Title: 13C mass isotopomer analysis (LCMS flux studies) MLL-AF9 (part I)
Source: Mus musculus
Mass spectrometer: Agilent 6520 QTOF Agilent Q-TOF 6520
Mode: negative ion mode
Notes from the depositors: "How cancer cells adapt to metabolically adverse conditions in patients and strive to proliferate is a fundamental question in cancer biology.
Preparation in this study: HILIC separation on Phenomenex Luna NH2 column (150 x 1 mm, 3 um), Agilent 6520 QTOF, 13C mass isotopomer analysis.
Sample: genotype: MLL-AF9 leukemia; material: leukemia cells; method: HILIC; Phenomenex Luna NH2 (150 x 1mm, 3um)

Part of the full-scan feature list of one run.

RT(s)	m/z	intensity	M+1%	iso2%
308	660.460	1.5e3	-	-
309	601.323	4.0e3	29	-
309	709.610	3.0e3	-	-
309	572.291	2.0e3	-	-
310	778.533	3.5e3	53	-
310	149.986	2.5e3	-	-
310	700.522	1.4e3	-	-
310	796.529	1.4e3	-	-
312	571.288	5.7e3	-	-
312	797.519	3.0e3	57	-
312	768.535	1.9e3	-	-
313	800.546	2.3e3	-	-
313	377.084	1.8e3	-	-
313	321.086	1.3e3	-	-
314	570.465	2.0e3	-	-
314	862.557	1.9e3	-	-
314	799.532	1.4e3	-	-
314	729.556	1.3e3	-	-
314	813.508	1.2e3	-	-
315	845.544	1.6e3	-	-
315	214.065	1.6e3	-	-
315	183.013	1.4e3	-	-
316	239.075	2.2e3	-	-
316	88.040	2.1e3	-	-
317	840.541	4.4e3	-	-
317	886.583	4.3e3	51	-
317	802.554	2.3e3	-	-
317	649.297	1.8e3	-	-
317	98.006	1.6e3	-	-
317	394.280	1.6e3	-	-
317	170.076	1.3e3	-	-
317	127.013	1.3e3	-	-
318	217.031	5.7e3	10	-
318	264.057	4.3e3	-	-
318	746.565	1.7e3	-	-
318	170.077	1.5e3	-	-
318	718.444	1.5e3	-	-
319	479.368	2.7e3	31	-
319	478.373	2.6e3	-	-
319	837.539	2.2e3	-	-
319	818.612	1.6e3	-	-
319	216.036	1.5e3	-	-
319	868.551	1.4e3	-	-
320	169.006	5.3e3	-	-
320	866.559	2.1e3	-	-
320	172.956	1.8e3	-	-
320	864.579	1.6e3	-	-
320	798.523	1.4e3	-	-
321	266.054	1.7e3	-	-
321	289.056	1.7e3	-	-
321	810.530	1.5e3	-	-
321	572.466	1.2e3	-	-
322	115.074	5.2e3	-	-
322	844.556	3.8e3	-	-
322	850.607	1.5e3	-	-
322	141.016	1.3e3	-	-
323	697.172	1.3e3	-	-
325	862.641	1.5e3	-	-
326	801.562	3.4e3	-	-
326	595.287	1.4e3	-	-
326	204.982	1.3e3	-	-
327	871.546	3.8e3	-	-
327	171.137	2.0e3	-	-
327	701.509	1.2e3	-	-
328	799.522	1.2e3	-	-
329	777.551	3.5e3	-	-
329	864.591	1.5e3	-	-
330	391.284	1.3e3	-	-
330	279.081	1.2e3	-	-
331	847.651	3.5e3	-	-
331	743.548	3.2e3	-	-
331	689.557	2.4e3	-	-
331	597.478	1.6e3	-	-
331	755.549	1.4e3	-	-
331	326.035	1.4e3	-	-
332	795.521	3.2e3	-	-
332	546.465	2.0e3	-	-
332	695.174	2.0e3	-	-
332	872.547	1.9e3	-	-
332	824.559	1.8e3	-	-
332	572.294	1.7e3	-	-
332	818.614	1.6e3	-	-
333	136.033	3.9e3	-	-
333	712.492	2.7e3	-	-
335	848.647	3.4e3	-	-
335	802.560	2.8e3	-	-
335	705.992	2.4e3	-	-
336	896.018	3.0e3	-	-
336	855.975	1.5e3	-	-
336	826.559	1.4e3	-	-
337	596.475	3.9e3	-	-
337	548.466	1.4e3	-	-
338	824.571	2.0e3	-	-
338	713.500	1.8e3	-	-
338	803.565	1.7e3	82	-
338	698.573	1.4e3	-	-
339	119.035	5.3e3	-	-
339	141.016	1.4e3	-	-
339	321.085	1.3e3	-	-
339	560.469	1.3e3	-	-
339	862.615	1.3e3	56	74
339	718.519	1.3e3	-	-
341	847.638	3.6e3	-	-
341	579.074	1.7e3	-	-
342	746.556	2.0e3	-	-
343	956.975	2.8e3	-	-
343	661.558	2.4e3	-	-
343	638.207	2.3e3	-	-
343	261.056	1.4e3	-	-
344	855.978	1.5e3	-	-
344	662.573	1.3e3	-	-
344	557.309	1.2e3	-	-
345	718.437	2.7e3	-	-
345	796.532	2.5e3	-	-
345	745.556	2.2e3	-	-
345	836.579	1.3e3	-	-
346	764.553	5.1e3	-	-
346	642.589	1.4e3	57	-
346	645.464	1.2e3	-	-
347	345.088	1.9e3	-	-
347	256.235	1.2e3	-	-
348	845.560	2.6e3	-	-
348	784.547	1.4e3	-	-
349	327.031	2.7e3	-	-
349	849.653	2.1e3	-	-
349	369.239	1.9e3	-	-
349	688.567	1.6e3	-	-
349	826.567	1.3e3	-	-
350	765.552	2.8e3	-	-
350	217.029	2.6e3	-	-
350	702.543	2.3e3	-	-
351	345.095	1.8e3	-	-
351	131.070	1.5e3	-	-
352	717.518	3.8e3	-	-
352	743.541	3.8e3	-	-
352	546.463	1.2e3	-	-
353	820.567	1.9e3	-	-
354	359.116	1.9e3	-	-
355	558.465	3.2e3	-	-
355	826.478	2.3e3	-	-
355	829.285	1.6e3	-	-
355	718.523	1.6e3	-	-
355	193.065	1.4e3	-	-
356	744.550	3.1e3	-	-
356	673.482	2.0e3	-	-
356	642.589	1.6e3	-	-
356	799.550	1.4e3	-	-
357	690.521	1.4e3	-	-
358	840.569	3.8e3	-	-
358	271.098	2.7e3	-	-
358	746.549	1.9e3	-	-
358	912.565	1.5e3	-	-
359	772.536	3.3e3	-	-
359	847.540	2.5e3	-	-
359	517.148	1.6e3	-	-
359	825.479	1.5e3	-	-
359	713.499	1.5e3	-	-
360	762.555	2.7e3	-	-
360	503.096	1.9e3	-	-
361	515.279	1.5e3	50	-
361	850.510	1.4e3	-	-
362	74.025	2.8e3	-	-
362	401.045	1.3e3	-	-
363	445.130	2.1e3	-	-
363	131.068	1.5e3	-	-
363	797.543	1.5e3	-	-
363	559.467	1.2e3	-	-
364	803.563	1.3e3	-	-
366	116.049	2.7e3	-	-
367	208.064	5.1e3	-	-
367	283.263	3.1e3	-	-
367	345.101	1.7e3	-	-
368	171.137	2.2e3	-	-
368	369.239	1.7e3	-	-
368	825.490	1.5e3	-	-
369	751.553	1.6e3	-	-
369	172.956	1.3e3	-	-
369	662.570	1.2e3	-	-
370	771.529	3.0e3	-	-
371	747.541	1.6e3	76	-
372	825.481	1.7e3	-	-
373	677.547	1.8e3	-	-
373	193.063	1.6e3	-	-
374	840.447	1.3e3	-	-
375	610.486	1.4e3	-	-
376	798.552	1.6e3	-	-
376	691.633	1.5e3	62	-
377	850.497	1.9e3	-	-
377	193.060	1.5e3	-	-
377	747.553	1.4e3	-	-
378	826.496	2.4e3	-	-
378	691.624	1.2e3	-	-
379	692.645	1.3e3	-	-
380	424.790	1.3e3	-	-
381	590.480	1.3e3	-	-
382	824.477	2.4e3	-	-
382	388.826	1.4e3	-	-
382	227.200	1.4e3	-	-
384	286.100	1.5e3	-	-
386	242.175	2.9e3	-	-
